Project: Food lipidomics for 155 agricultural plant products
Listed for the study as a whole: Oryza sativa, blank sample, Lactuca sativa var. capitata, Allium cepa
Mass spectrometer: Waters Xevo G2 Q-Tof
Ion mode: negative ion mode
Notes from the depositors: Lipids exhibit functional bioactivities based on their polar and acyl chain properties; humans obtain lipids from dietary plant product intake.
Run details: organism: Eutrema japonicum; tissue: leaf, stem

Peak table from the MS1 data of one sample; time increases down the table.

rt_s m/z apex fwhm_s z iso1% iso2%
323 694.442 5.9e2 3 - - -
323 995.577 2.1e2 3 - - -
323 758.474 1.7e2 2 - - -
323 709.467 1.6e2 3 - - -
323 795.404 3.8e2 2 - - -
323 754.424 3.2e2 3 - - -
323 890.698 2.4e2 2 - - -
323 915.688 1.6e2 3 - - -
323 864.657 1.5e2 2 - - -
324 758.450 2.4e2 4 - - -
324 109.041 6.2e2 2 - - -
324 997.543 3.6e2 2 - - -
324 800.538 3.5e2 1 - - -
324 804.651 1.9e2 5 - - -
324 123.053 1.8e2 3 - - -
324 999.558 1.8e2 3 - - -
324 694.458 6.6e2 5 - - -
324 951.521 4.3e2 2 - - -
324 939.685 4.1e2 2 1 84 -
324 101.931 2.2e2 3 - - -
324 769.572 1.9e2 2 - - -
324 756.442 2.8e2 3 1 43 -
324 831.651 2.6e2 1 - - -
325 535.479 2.9e2 4 - - -
325 734.459 2.4e2 2 - - -
325 322.710 1.4e2 3 - - -
325 868.605 5.5e2 2 - - -
325 882.623 4.8e2 3 - - -
325 872.679 4.6e2 2 - - -
325 821.617 3.8e2 2 - - -
325 828.571 3.5e2 1 - - -
325 159.978 2.5e2 4 - - -
325 667.434 1.9e2 4 - - -
325 883.620 4.8e2 5 - - -
325 939.703 2.3e2 2 - - -
325 673.568 2.2e2 2 - - -
325 159.972 2.0e2 3 - - -
325 830.657 1.7e2 3 - - -
325 101.935 2.9e2 2 - - -
325 713.608 2.7e2 2 - - -
